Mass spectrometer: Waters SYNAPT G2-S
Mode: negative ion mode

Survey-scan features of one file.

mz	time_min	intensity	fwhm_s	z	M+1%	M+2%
858.799	0.12	5.3e2	8	-	-	-
700.770	0.14	4.6e2	7	-	-	-
290.891	0.17	1.9e3	11	-	-	-
550.840	0.17	6.7e2	31	-	-	-
178.051	0.17	5.4e2	7	-	-	-
574.758	0.17	5.2e2	20	-	-	-
756.771	0.22	5.6e2	8	-	-	-
510.884	0.22	5.5e2	8	-	-	-
672.810	0.22	4.9e2	14	-	-	-
635.799	0.22	4.5e2	15	-	-	-
459.829	0.22	4.5e2	13	-	-	-
530.826	0.22	4.4e2	14	-	-	-
750.787	0.24	4.8e2	6	-	-	-
746.791	0.24	4.0e2	8	-	-	-
433.873	0.25	5.5e2	23	-	-	-
184.950	0.25	4.2e2	10	-	-	-
583.882	0.27	5.0e2	28	-	-	-
671.780	0.27	4.6e2	11	-	-	-
451.881	0.27	4.0e2	8	-	-	-
502.890	0.29	6.8e2	12	-	-	-
349.851	0.29	6.3e2	26	-	-	-
428.862	0.29	4.8e2	10	-	-	-
764.754	0.29	4.5e2	14	-	-	-
612.810	0.31	6.7e2	11	-	-	-
314.929	0.31	5.1e2	13	-	-	-
767.728	0.31	5.1e2	10	-	-	-
360.874	0.31	4.5e2	22	-	-	-
628.782	0.32	7.6e2	18	-	-	-
535.842	0.32	6.8e2	29	-	-	-
665.763	0.32	6.7e2	14	-	-	-
762.758	0.32	5.6e2	8	-	-	-
656.821	0.32	5.4e2	28	-	-	-
332.920	0.32	4.0e2	6	-	-	-
359.872	0.34	5.9e2	16	-	-	-
399.834	0.34	4.9e2	28	-	-	-
860.841	0.34	4.7e2	21	-	-	-
858.803	0.36	8.1e2	28	-	-	-
358.935	0.36	6.5e2	32	-	-	-
660.819	0.36	5.6e2	9	-	-	-
686.785	0.36	4.5e2	8	-	-	-
637.800	0.36	4.2e2	12	-	-	-
544.830	0.37	9.0e2	23	-	-	-
693.765	0.37	5.6e2	13	-	-	-
708.795	0.37	4.5e2	8	-	-	-
642.747	0.37	4.5e2	8	-	-	-
396.868	0.40	5.4e2	12	-	-	-
403.020	0.40	5.3e2	26	-	-	-
712.832	0.40	4.9e2	27	-	-	-
650.761	0.40	4.5e2	30	-	-	-
822.782	0.42	7.2e2	20	-	-	-
701.773	0.42	6.6e2	10	-	-	-
587.856	0.42	5.5e2	29	-	-	-
746.780	0.42	5.1e2	7	-	-	-
187.007	0.42	4.6e2	14	-	-	-
638.876	0.42	4.5e2	21	-	-	-
638.825	0.42	4.2e2	10	-	-	-
322.904	0.44	2.0e3	18	-	-	-
624.867	0.44	6.7e2	19	-	-	-
183.913	0.44	5.5e2	14	-	-	-
165.903	0.44	4.3e2	8	-	-	-
290.888	0.45	1.2e3	18	-	-	-
611.808	0.45	7.4e2	13	-	-	-
527.813	0.45	5.8e2	20	-	-	-
490.808	0.45	5.1e2	10	-	-	-
728.793	0.45	5.0e2	6	-	-	-
423.811	0.45	4.8e2	23	-	-	-
540.815	0.45	4.1e2	13	-	-	-
576.861	0.47	1.0e3	21	-	-	-
612.816	0.47	6.2e2	7	-	-	-
362.852	0.47	6.0e2	16	-	-	-
250.964	0.47	5.6e2	18	-	-	-
426.861	0.47	5.1e2	13	-	-	-
160.977	0.47	4.8e2	9	-	-	-
530.822	0.47	4.7e2	13	-	-	-
816.769	0.47	4.2e2	19	-	-	-
196.905	0.49	7.4e2	14	-	-	-
696.765	0.49	7.2e2	27	-	-	-
451.881	0.49	6.6e2	15	-	-	-
680.772	0.49	6.2e2	15	-	-	-
678.792	0.49	6.1e2	18	-	-	-
542.838	0.49	5.4e2	26	-	-	-
367.863	0.49	5.2e2	7	-	-	-
447.908	0.49	5.1e2	21	-	-	-
186.939	0.49	4.5e2	14	-	-	-
798.813	0.49	4.2e2	10	-	-	-
322.912	0.51	1.5e3	5	-	-	-
453.860	0.51	5.8e2	15	-	-	-
716.746	0.51	5.5e2	19	-	-	-
459.830	0.51	5.1e2	12	-	-	-
238.870	0.51	4.9e2	25	-	-	-
830.733	0.51	4.9e2	18	-	-	-
632.854	0.51	4.9e2	4	-	-	-
454.925	0.51	4.7e2	17	-	-	-
732.819	0.51	4.3e2	13	-	-	-
230.955	0.52	6.3e2	22	-	-	-
786.730	0.52	6.0e2	7	-	-	-
226.966	0.52	5.3e2	20	-	-	-
491.803	0.52	5.2e2	18	-	-	-
760.817	0.52	4.2e2	7	-	-	-
567.808	0.52	4.1e2	11	-	-	-
672.793	0.54	7.9e2	5	-	-	-
806.783	0.54	6.9e2	27	-	-	-
559.789	0.54	6.9e2	18	-	-	-
490.802	0.54	6.5e2	9	-	-	-
722.777	0.54	5.5e2	11	-	-	-
480.869	0.54	5.2e2	14	-	-	-
474.852	0.54	5.1e2	10	-	-	-
182.955	0.54	4.9e2	14	-	-	-
286.843	0.54	4.9e2	18	-	-	-
176.960	0.54	4.8e2	24	-	-	-
260.932	0.54	4.1e2	10	-	-	-
466.890	0.56	8.1e2	7	-	-	-
598.852	0.56	7.9e2	20	-	-	-
316.887	0.56	7.5e2	11	-	-	-
192.929	0.56	6.6e2	13	-	-	-
417.036	0.56	6.4e2	28	-	-	-
206.898	0.56	6.2e2	12	-	-	-
677.759	0.56	5.5e2	9	-	-	-
777.716	0.56	4.7e2	11	-	-	-
262.891	0.56	4.2e2	16	-	-	-
497.816	0.59	9.4e2	9	-	-	-
728.843	0.59	8.5e2	11	-	-	-
647.753	0.59	5.9e2	11	-	-	-
337.872	0.59	5.5e2	17	-	-	-
386.938	0.59	5.5e2	22	-	-	-
544.825	0.60	1.0e3	11	-	-	-
672.808	0.60	6.0e2	9	-	-	-
624.850	0.60	5.3e2	11	-	-	-
357.873	0.60	4.5e2	6	-	-	-
588.855	0.60	4.2e2	18	-	-	-
227.885	0.62	5.7e2	17	-	-	-
388.911	0.62	5.3e2	19	-	-	-
224.999	0.62	4.7e2	10	-	-	-
664.796	0.64	7.0e2	12	-	-	-
648.844	0.64	4.7e2	23	-	-	-
134.866	0.67	1.7e3	4	-	-	-
234.860	0.71	9.5e2	6	-	-	-
519.866	0.72	1.8e3	7	-	-	-
256.015	0.72	1.4e3	4	-	-	-
154.013	0.72	8.9e2	5	-	-	-
96.923	0.72	6.1e2	6	-	-	-
176.901	0.72	5.2e2	6	-	-	-
294.815	0.72	4.5e2	5	-	-	-
127.871	0.74	1.8e3	5	-	-	-
163.847	0.74	1.8e3	5	-	-	-
223.840	0.74	1.5e3	6	-	-	-
161.850	0.74	1.5e3	5	-	-	-
257.981	0.74	1.4e3	4	-	-	-
209.834	0.74	1.1e3	5	-	-	-
170.884	0.74	6.1e2	5	-	-	-
366.057	0.74	4.9e2	5	-	-	-
222.850	0.77	1.6e3	4	-	-	-
156.964	0.77	1.5e3	5	-	-	-
315.833	0.77	1.1e3	8	-	-	-
317.829	0.77	8.4e2	6	-	-	-
287.836	0.79	1.8e3	4	-	-	-
186.874	0.79	1.8e3	8	-	-	-
426.940	0.79	1.8e3	4	-	-	-
238.932	0.79	1.7e3	5	-	-	-
156.896	0.79	1.7e3	8	-	-	-
185.884	0.79	1.1e3	6	-	-	-
166.866	0.79	9.1e2	6	-	-	-
154.960	0.79	7.1e2	6	-	-	-
158.893	0.79	6.1e2	7	-	-	-
599.193	0.79	5.1e2	6	-	-	-
740.832	0.80	1.7e3	4	-	-	-
199.881	0.80	1.7e3	4	-	-	-
897.368	0.80	1.6e3	4	-	-	-
228.864	0.80	1.5e3	4	-	-	-
281.854	0.80	1.5e3	5	-	-	-
204.859	0.80	1.5e3	4	-	-	-
207.883	0.80	1.3e3	5	-	-	-
114.936	0.80	1.3e3	7	-	-	-
208.954	0.80	1.3e3	5	-	-	-
57.976	0.80	1.1e3	4	-	-	-
182.875	0.80	9.7e2	5	-	-	-
261.846	0.80	8.9e2	4	-	-	-
89.025	0.80	5.0e2	7	-	-	-
167.920	0.80	4.8e2	7	-	-	-
243.124	0.82	1.4e3	5	-	-	-
931.827	0.82	1.3e3	4	-	-	-
217.108	0.82	1.1e3	4	-	-	-
375.843	0.82	1.0e3	4	-	-	-
447.056	0.82	9.7e2	7	-	-	-
257.101	0.82	8.7e2	5	-	-	-
215.129	0.82	8.3e2	5	-	-	-
189.030	0.82	5.9e2	4	-	-	-
275.066	0.82	5.5e2	4	-	-	-
138.056	0.84	1.9e3	7	-	-	-
159.103	0.84	1.4e3	9	-	-	-
435.855	0.84	1.4e3	3	-	-	-
227.091	0.84	1.3e3	7	-	-	-
846.789	0.84	1.2e3	5	2	103	-
213.964	0.84	1.2e3	4	-	-	-
231.123	0.84	1.1e3	4	-	-	-
173.082	0.84	1.1e3	5	-	-	-
157.087	0.84	1.0e3	11	-	-	-
269.101	0.84	1.0e3	7	-	-	-
121.030	0.84	9.6e2	7	-	-	-
144.046	0.84	8.3e2	10	-	-	-
117.929	0.84	8.2e2	8	-	-	-
340.867	0.84	7.3e2	5	-	-	-
187.007	0.84	7.1e2	15	-	-	-
143.072	0.84	7.0e2	8	-	-	-
225.075	0.84	6.5e2	5	-	-	-
772.801	0.84	5.5e2	9	-	-	-
283.082	0.84	5.2e2	4	-	-	-
206.989	0.85	1.9e3	6	-	-	-
131.072	0.85	1.9e3	8	-	-	-
204.028	0.85	1.3e3	4	-	-	-
255.085	0.85	1.2e3	5	-	-	-
294.038	0.85	1.1e3	6	-	-	-
154.948	0.85	1.0e3	7	-	-	-
619.916	0.85	8.2e2	5	3	125	-
102.957	0.87	1.8e3	5	-	-	-
349.048	0.87	1.7e3	4	-	-	-
240.929	0.87	1.6e3	9	-	-	-
606.981	0.87	1.5e3	4	-	-	-
376.903	0.87	1.5e3	6	-	-	-
358.935	0.87	1.3e3	9	-	-	-
125.964	0.87	1.3e3	4	-	-	-
272.014	0.87	1.2e3	4	-	-	-
471.007	0.87	1.1e3	4	-	-	-
274.976	0.87	1.1e3	4	-	-	-
292.986	0.87	1.1e3	8	-	-	-
329.925	0.87	1.1e3	4	-	-	-
170.945	0.87	1.0e3	4	-	-	-
428.959	0.87	6.9e2	4	-	-	-
211.060	0.87	6.2e2	5	-	-	-
241.070	0.87	4.7e2	4	-	-	-
918.800	0.89	1.9e3	6	-	-	-
290.949	0.89	1.8e3	6	-	-	-
630.884	0.89	1.7e3	4	-	-	-
512.877	0.89	1.6e3	4	-	-	-
308.916	0.89	1.5e3	7	-	-	-
580.864	0.89	1.5e3	4	-	-	-
322.913	0.89	1.4e3	6	-	-	-
688.983	0.89	1.4e3	4	-	-	-
648.852	0.89	1.3e3	4	-	-	-
444.891	0.89	1.3e3	4	-	-	-
480.869	0.89	9.9e2	4	-	-	-
496.947	0.89	8.5e2	4	-	-	-
620.845	0.89	6.0e2	4	-	-	-
548.855	0.91	1.3e3	4	-	-	-
616.843	0.91	1.3e3	4	-	-	-
752.813	0.91	1.2e3	4	-	-	-
684.830	0.91	8.6e2	4	-	-	-
564.936	0.91	8.1e2	4	-	-	-
398.886	0.91	7.2e2	10	-	-	-
218.983	0.92	1.9e3	8	-	-	-
870.795	0.92	1.8e3	5	-	-	-
328.903	0.92	1.3e3	9	-	-	-
600.851	0.92	1.1e3	6	-	-	-
668.836	0.92	1.0e3	6	-	-	-
174.994	0.92	9.6e2	7	-	-	-
532.863	0.92	9.1e2	5	-	-	-
678.814	0.92	7.9e2	9	-	-	-
464.877	0.92	7.9e2	6	-	-	-
682.810	0.92	7.9e2	6	-	-	-
804.810	0.92	7.5e2	5	-	-	-
260.916	0.92	6.4e2	20	-	-	-
1024.766	0.92	5.5e2	5	-	-	-
158.979	0.95	1.9e3	5	-	-	-
556.879	0.95	1.7e3	4	-	-	-
362.940	0.95	1.6e3	4	-	-	-
393.892	0.95	1.5e3	6	-	-	-
328.906	0.95	1.4e3	11	-	-	-
257.919	0.95	1.4e3	4	-	-	-
640.838	0.95	1.3e3	7	-	-	-
692.853	0.95	1.2e3	8	-	-	-
588.832	0.95	1.1e3	9	-	-	-
114.989	0.95	1.0e3	9	-	-	-
436.875	0.95	1.0e3	5	-	-	-
910.773	0.95	8.6e2	6	-	-	-
624.864	0.95	8.0e2	6	-	-	-
806.788	0.95	7.4e2	11	-	-	-
192.929	0.95	6.5e2	24	-	-	-
474.852	0.95	6.4e2	70	-	-	-
392.850	0.97	1.7e3	4	-	-	-
102.949	0.97	1.6e3	6	-	-	-
324.863	0.97	1.6e3	6	-	-	-
376.882	0.97	1.4e3	10	-	-	-
164.928	0.97	1.4e3	6	-	-	-
368.889	0.97	1.3e3	11	-	-	-
352.918	0.97	1.2e3	6	-	-	-
248.900	0.97	1.1e3	11	-	-	-
180.913	0.97	8.8e2	5	-	-	-
228.961	0.97	8.5e2	5	-	-	-
316.887	0.97	8.0e2	6	-	-	-
176.961	0.97	7.4e2	8	-	-	-
248.909	0.97	6.1e2	17	-	-	-
602.828	0.99	1.4e3	13	-	-	-
210.950	0.99	1.1e3	6	-	-	-
496.883	0.99	1.0e3	4	-	-	-
196.921	0.99	1.0e3	20	-	-	-
291.883	0.99	9.0e2	17	-	-	-
184.877	0.99	8.7e2	24	-	-	-
179.882	0.99	4.0e2	10	-	-	-
207.883	1.00	6.6e2	4	-	-	-
497.817	1.00	6.2e2	13	-	-	-
261.938	1.00	6.2e2	4	-	-	-
613.904	1.00	4.0e2	21	-	-	-
407.849	1.02	1.9e3	119	-	-	-
619.919	1.02	1.1e3	24	-	-	-
317.881	1.02	1.1e3	18	-	-	-
533.835	1.02	8.1e2	24	-	-	-
386.872	1.02	6.6e2	6	-	-	-
558.790	1.02	6.6e2	8	-	-	-
186.940	1.02	5.1e2	24	-	-	-
162.894	1.02	4.3e2	12	-	-	-
426.861	1.02	4.2e2	10	-	-	-
453.859	1.02	4.0e2	8	-	-	-
461.963	1.04	1.7e3	14	-	-	-
551.931	1.04	6.3e2	16	-	-	-
240.871	1.04	5.4e2	12	-	-	-
281.854	1.04	5.2e2	4	-	-	-
681.890	1.04	4.9e2	10	-	-	-
672.855	1.04	4.6e2	9	-	-	-
687.906	1.05	1.3e3	9	-	-	-
755.893	1.05	8.6e2	11	-	-	-
823.879	1.05	5.1e2	15	-	-	-
341.865	1.07	9.3e2	18	-	-	-
245.895	1.07	9.0e2	23	-	-	-
408.855	1.07	7.4e2	43	-	-	-
447.841	1.07	7.4e2	11	-	-	-
400.865	1.07	6.5e2	10	-	-	-
588.836	1.07	5.7e2	13	-	-	-
548.856	1.07	5.2e2	9	-	-	-
245.877	1.07	5.2e2	31	-	-	-
499.787	1.07	5.1e2	10	-	-	-
170.944	1.07	4.9e2	22	-	-	-
535.842	1.07	4.5e2	10	-	-	-
597.938	1.09	1.9e3	14	1	22	-
341.999	1.09	1.5e3	14	-	-	-
507.808	1.09	1.4e3	45	1	38	-
151.924	1.09	9.6e2	50	-	-	-
693.764	1.09	6.4e2	10	-	-	-
638.874	1.09	5.5e2	9	-	-	-
647.759	1.09	5.2e2	14	-	-	-
427.857	1.09	4.4e2	7	-	-	-
262.928	1.09	4.2e2	23	-	-	-
244.887	1.11	1.9e3	43	-	-	-
439.820	1.11	1.0e3	16	-	-	-
465.846	1.11	9.5e2	106	-	-	-
625.778	1.11	8.3e2	25	1	60	-
297.900	1.11	7.3e2	56	-	-	-
227.885	1.11	6.8e2	17	-	-	-
422.962	1.11	6.4e2	24	-	-	-
601.821	1.11	5.9e2	37	-	-	-
292.987	1.13	1.9e3	10	-	-	-
218.982	1.13	1.4e3	10	-	-	-
360.973	1.13	1.3e3	6	-	-	-
303.846	1.13	1.1e3	69	-	-	-
286.969	1.13	7.5e2	21	-	-	-
656.827	1.13	5.6e2	11	-	-	-
490.804	1.13	4.7e2	15	-	-	-
417.844	1.15	9.4e2	133	-	-	-
244.880	1.15	6.9e2	16	-	-	-
770.770	1.15	6.2e2	41	-	-	-
628.782	1.15	5.9e2	21	-	-	-
444.891	1.15	5.5e2	64	-	-	-
399.835	1.15	4.4e2	20	-	-	-
349.852	1.17	7.8e2	79	-	-	-
822.792	1.17	6.6e2	14	-	-	-
436.876	1.17	5.8e2	25	-	-	-
574.759	1.17	5.5e2	13	-	-	-
676.787	1.17	5.2e2	11	-	-	-
748.786	1.17	4.1e2	6	-	-	-
594.851	1.19	1.0e3	32	-	-	-
522.914	1.19	5.0e2	9	-	-	-
348.998	1.19	4.8e2	22	-	-	-
117.929	1.19	4.5e2	16	-	-	-
424.821	1.19	4.3e2	17	-	-	-
369.864	1.20	5.8e2	6	-	-	-
362.851	1.20	5.0e2	19	-	-	-
347.002	1.22	1.1e3	80	-	-	-
261.890	1.22	1.1e3	50	-	-	-
322.863	1.22	8.4e2	26	-	-	-
597.777	1.22	7.8e2	45	-	-	-
433.874	1.22	5.0e2	31	-	-	-
344.936	1.22	4.8e2	10	-	-	-
281.854	1.22	4.7e2	7	-	-	-
340.868	1.24	1.5e3	70	-	-	-
321.857	1.24	1.4e3	156	-	-	-
145.931	1.24	9.5e2	31	-	-	-
592.833	1.24	5.1e2	14	-	-	-
806.786	1.24	5.1e2	8	-	-	-
822.740	1.24	4.4e2	8	-	-	-
686.780	1.24	4.4e2	7	-	-	-
241.885	1.24	4.3e2	18	-	-	-
678.792	1.25	5.1e2	6	-	-	-
436.971	1.25	4.0e2	26	-	-	-
529.789	1.27	1.1e3	141	-	-	-
476.840	1.27	9.2e2	34	-	-	-
519.870	1.27	5.3e2	20	-	-	-
368.984	1.27	4.9e2	19	-	-	-
262.893	1.27	4.7e2	18	-	-	-
246.887	1.27	4.4e2	9	-	-	-
290.891	1.29	1.2e3	18	-	-	-
240.871	1.29	6.1e2	39	-	-	-
